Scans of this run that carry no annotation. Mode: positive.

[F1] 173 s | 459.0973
large, > 20 %	221.979 254.004
medium, 5–20 %	261.052 222.983 229.031 255.003 270.001 130.048 223.975
small, ≤ 5 %	256.003

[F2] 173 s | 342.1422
large, > 20 %	105.032 327.076
medium, 5–20 %	106.028 174.090 202.096 175.084 233.037 153.072 233.015 114.063 294.001 152.061
small, ≤ 5 %	222.096 208.010 251.035

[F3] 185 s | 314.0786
large, > 20 %	282.052 221.997
medium, 5–20 %	314.078 283.055 254.019 222.996 194.001 284.047 224.009
small, ≤ 5 %	223.997 190.028 190.015

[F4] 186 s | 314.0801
large, > 20 %	282.054 221.998
medium, 5–20 %	314.080 283.054 193.999 254.029 190.024 222.998 224.000 284.059

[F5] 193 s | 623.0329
large, > 20 %	540.006 623.033 477.987 558.018 393.969 475.994 455.988
medium, 5–20 %	413.978 415.973 541.008 331.954 289.940 351.955 353.957 457.979 269.936 329.960 204.974
small, ≤ 5 %	290.924 311.946 395.964 333.946 287.945 291.938 559.027 352.942 539.880 478.986

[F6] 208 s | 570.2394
large, > 20 %	570.243
medium, 5–20 %	552.236 534.207 568.205 415.242 535.188 536.209 255.063 148.002 553.222 207.116 516.209 554.277 122.057 379.972 340.263 543.239 401.024 397.114 373.207 204.030
small, ≤ 5 %	247.097 125.982 205.094

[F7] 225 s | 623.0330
large, > 20 %	540.006 623.030 477.989 558.016 475.993 393.969
medium, 5–20 %	455.987 413.976 331.955 415.972 541.010 289.942 351.960 457.981 478.984
small, ≤ 5 %	287.947 333.949 353.952 559.015 269.933 290.925

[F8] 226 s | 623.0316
large, > 20 %	540.006 623.032 477.989 558.018 393.972 475.994 455.988
medium, 5–20 %	415.972 541.009 413.973 331.950 351.953 289.941 457.982 395.969 478.988
small, ≤ 5 %	353.953 373.962 559.018 287.945 352.944 329.957

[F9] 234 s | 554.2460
large, > 20 %	554.242 148.005 536.239 518.221
medium, 5–20 %	500.236 519.232 537.245 552.229 536.191 159.111 341.240 534.228 411.249 482.235 519.119 375.158 498.233 524.247 213.077
small, ≤ 5 %	519.191 516.161 376.172 482.203 189.125 398.295 501.212 172.045 149.014

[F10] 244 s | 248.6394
large, > 20 %	126.020 147.116 203.145 159.116 161.130 199.146
medium, 5–20 %	187.146 185.127 108.010 95.089 189.168 109.099 131.085 105.070 213.160 95.075 173.131 129.068 133.100 145.096 119.086 215.173 201.169 171.116 169.102 188.154 121.089 161.093

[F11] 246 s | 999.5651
large, > 20 %	462.265 480.275 498.287 463.269 450.265
medium, 5–20 %	337.251 481.280 516.297 499.290 451.270 464.268
small, ≤ 5 %	478.261 468.275

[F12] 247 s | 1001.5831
large, > 20 %	480.276 462.265 450.266 481.280
medium, 5–20 %	498.288 463.269 451.269 337.251 482.276 516.298 499.289
small, ≤ 5 %	468.278 464.269

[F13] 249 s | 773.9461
large, > 20 %	480.276 481.280
medium, 5–20 %	462.266 498.287 482.276 516.297
small, ≤ 5 %	463.269 499.291

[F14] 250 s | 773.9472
large, > 20 %	480.276 481.280
medium, 5–20 %	498.287 462.265 482.278 516.297

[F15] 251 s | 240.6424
large, > 20 %	126.020 161.131 147.116 108.010 159.114 199.146 133.100 173.132
medium, 5–20 %	227.181 121.100 105.068 107.085 119.085 175.146 145.100 185.132 213.164 131.085 135.117 171.114 201.166 187.146 157.100 149.129 143.085 215.181 148.120 109.102

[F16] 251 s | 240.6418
large, > 20 %	126.021 161.131 147.116 108.012
medium, 5–20 %	105.068 133.100 159.117 199.146 173.132 119.083 107.084 121.099 135.115 201.162 175.146 145.100 215.180 131.086 213.163 157.103 149.132 128.018 171.115 109.100 187.148 143.082 185.130 160.119

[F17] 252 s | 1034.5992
large, > 20 %	480.276 481.279
medium, 5–20 %	498.286 462.266 482.277 516.297
small, ≤ 5 %	499.290 463.269

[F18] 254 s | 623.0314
large, > 20 %	540.006 623.032 477.989 558.015 393.969 475.993 455.986
medium, 5–20 %	413.975 415.971 541.011 331.952 351.961 289.943 457.985 353.956 269.938 287.947
small, ≤ 5 %	291.937 290.930 478.984 333.946 559.022

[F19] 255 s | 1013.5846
large, > 20 %	480.276 481.280
medium, 5–20 %	498.288 482.276 462.265
small, ≤ 5 %	499.290

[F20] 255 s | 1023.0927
large, > 20 %	480.276 498.287 516.297 481.280
medium, 5–20 %	499.293 482.283 517.303 1013.574
small, ≤ 5 %	462.269

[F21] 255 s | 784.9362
large, > 20 %	480.276 538.280 481.283 520.272
medium, 5–20 %	539.283 502.260 498.286 462.270 482.283 540.281 521.271
small, ≤ 5 %	516.301

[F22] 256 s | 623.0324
large, > 20 %	540.006 623.032 477.988 558.017 475.994 393.970 455.988
medium, 5–20 %	413.976 415.972 331.955 541.009 351.960 457.985 289.942 395.969 287.949 478.984 353.954
small, ≤ 5 %	269.937 329.957 125.990 291.938 290.927

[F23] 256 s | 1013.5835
large, > 20 %	480.276 481.281
medium, 5–20 %	498.288 462.267 482.277
small, ≤ 5 %	499.294

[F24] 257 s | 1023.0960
large, > 20 %	480.276 498.288 481.281 516.296
medium, 5–20 %	499.293 482.278 517.297 1013.588
small, ≤ 5 %	462.267 500.291

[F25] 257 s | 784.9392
large, > 20 %	480.278 538.281 481.282 520.270 539.283
medium, 5–20 %	462.267 482.281 502.261 498.295 521.269 540.281 516.298 463.267

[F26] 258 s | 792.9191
large, > 20 %	480.278 481.279
medium, 5–20 %	538.277 462.256 482.275 337.254 520.270 463.272
small, ≤ 5 %	502.261 498.288 518.223

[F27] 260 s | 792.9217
large, > 20 %	480.276 481.278
medium, 5–20 %	538.280 462.264 520.270 482.281 539.296 498.281 337.246 463.275

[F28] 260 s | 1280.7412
large, > 20 %	480.281 516.296 498.290 481.278 1013.578 499.293 517.299
medium, 5–20 %	1014.593 1031.600 538.288 1031.559 1032.598 500.282 520.282 482.265 462.268 1015.574 996.572 516.187 518.297 480.123
small, ≤ 5 %	995.559 1053.553 520.188 499.201 1033.596

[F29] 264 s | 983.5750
large, > 20 %	464.281 465.284
medium, 5–20 %	450.264 462.263 466.278 482.293 468.274 486.287 339.269
small, ≤ 5 %	451.273 463.268 483.292 126.019

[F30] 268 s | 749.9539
large, > 20 %	464.281 465.285
medium, 5–20 %	482.292 466.283
small, ≤ 5 %	339.268

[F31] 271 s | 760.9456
large, > 20 %	464.281 522.285 465.285 504.275 486.265
medium, 5–20 %	523.291 482.293 505.278 466.284 487.268 483.291 524.283
small, ≤ 5 %	339.269

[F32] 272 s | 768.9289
large, > 20 %	464.281 465.281
medium, 5–20 %	522.283 466.278 482.296 339.264 502.235 486.260 504.268
small, ≤ 5 %	523.275

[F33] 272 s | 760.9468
large, > 20 %	464.280 522.285 465.283 504.274 486.265
medium, 5–20 %	523.288 482.293 466.282 505.279 487.264 524.288
small, ≤ 5 %	483.302

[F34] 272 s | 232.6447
large, > 20 %	126.021 159.115 147.113
medium, 5–20 %	133.100 161.133 187.148 105.068 145.099 107.083 119.084 173.131 135.111 108.012 149.134 131.084 199.148 143.088 201.162 183.112 175.115 160.119 213.165 121.101 229.178 215.178 148.118
small, ≤ 5 %	225.166 227.183

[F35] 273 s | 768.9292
large, > 20 %	464.281 465.285
medium, 5–20 %	522.284 466.285 502.223 482.288 504.269 486.262 339.270
small, ≤ 5 %	523.294

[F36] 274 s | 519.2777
large, > 20 %	464.282 486.263 148.001 502.226 465.282 504.270
medium, 5–20 %	339.265 201.164 215.179 503.231 487.268 126.021 175.148 466.286 208.062 149.129 288.124 321.251 189.167 302.140 161.132 480.283 147.115 340.271 314.141
small, ≤ 5 %	202.166

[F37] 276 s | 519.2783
large, > 20 %	486.262 464.281 148.003 502.232 465.284 504.270 339.267 201.163
medium, 5–20 %	503.232 126.022 175.147 466.283 161.132 208.063 215.178 487.270 321.258 189.160 147.116 149.129 361.252 262.110 480.275 163.148 340.265 302.145
small, ≤ 5 %	382.201 121.099

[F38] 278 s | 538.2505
large, > 20 %	538.248 520.237
medium, 5–20 %	502.240 521.248 343.263 253.186
small, ≤ 5 %	271.202 123.055 137.044 148.007 161.127 283.240 271.165 159.121 522.272 229.137 147.120 202.158 109.099 283.210 208.060 197.128 218.003 233.147 500.127 167.105 367.298 522.232

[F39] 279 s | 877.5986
large, > 20 %	464.281 465.285
medium, 5–20 %	482.293 466.282

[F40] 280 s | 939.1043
large, > 20 %	464.282 482.291 465.285
medium, 5–20 %	500.304 483.295 466.285
small, ≤ 5 %	501.308

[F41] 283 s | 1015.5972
large, > 20 %	464.281 465.285
medium, 5–20 %	522.287 480.279 482.290 466.276 504.277 523.288 481.276 462.266 500.306 486.257
small, ≤ 5 %	483.293 965.502

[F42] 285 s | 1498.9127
large, > 20 %	500.302 482.292 999.603 1000.602 464.278 465.292 501.303 522.282 1001.613 483.283
medium, 5–20 %	1001.564 466.280 981.593 1002.648 523.282 1002.611 484.289 1021.592 981.544 464.165 1000.396 482.216 500.222 1000.461 502.311 193.131 982.600 465.231

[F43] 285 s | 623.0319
large, > 20 %	540.005 623.029 477.990 558.017 475.991 393.969
medium, 5–20 %	455.986 413.976 415.974 331.953 541.011 351.958 457.982 289.944 478.992
small, ≤ 5 %	395.962 333.947 269.934 291.937 352.949

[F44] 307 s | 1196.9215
large, > 20 %	414.296 415.298
medium, 5–20 %	432.307
small, ≤ 5 %	805.594 416.305

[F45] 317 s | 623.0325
large, > 20 %	540.007 623.032 477.991 558.013 393.971 475.994 455.988
medium, 5–20 %	413.975 415.971 331.953 541.008 351.957 289.943 457.984 353.952 204.975 373.964 269.940
small, ≤ 5 %	371.966 414.962 311.945 309.954 478.983 395.970 333.942

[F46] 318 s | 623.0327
large, > 20 %	540.006 623.032 477.990 558.019 475.995 393.970
medium, 5–20 %	455.988 331.950 413.979 415.971 541.008 351.957 289.940 457.986 475.954 269.938 333.948 291.938 395.968
small, ≤ 5 %	353.958 329.958 287.945 391.972 478.988 559.015 125.990

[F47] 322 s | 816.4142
large, > 20 %	301.116 255.112 302.123
medium, 5–20 %	437.197 283.108 256.120 438.205 303.118 184.074
small, ≤ 5 %	561.275 257.135

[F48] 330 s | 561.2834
large, > 20 %	142.937 148.002
medium, 5–20 %	561.287 528.307 441.328 442.327 365.319 149.133
small, ≤ 5 %	559.270 439.294 527.308 506.333 420.324

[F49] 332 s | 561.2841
large, > 20 %	142.937 561.283
medium, 5–20 %	148.000 441.337

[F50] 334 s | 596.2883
large, > 20 %	573.269 555.265 591.285 537.260 556.265
medium, 5–20 %	575.272 574.275 337.106 357.253 557.270 592.301 538.252 357.286 301.119 283.106 571.245 554.256 95.086 519.078 255.114 449.256 573.157 536.206 279.150 145.105 555.469 475.318 119.084

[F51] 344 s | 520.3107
large, > 20 %	184.072
medium, 5–20 %	395.291 104.106 148.005 377.285 269.192 126.024 297.219 259.202 502.302 133.097 185.077 367.300 161.132
small, ≤ 5 %	211.148 145.099 250.110 159.118 175.151 396.296

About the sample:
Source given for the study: animalia
MS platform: maXis
Preparation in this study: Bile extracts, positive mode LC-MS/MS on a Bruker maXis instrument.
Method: positive mode LC-MS/MS, maXis
Material: bile
Project: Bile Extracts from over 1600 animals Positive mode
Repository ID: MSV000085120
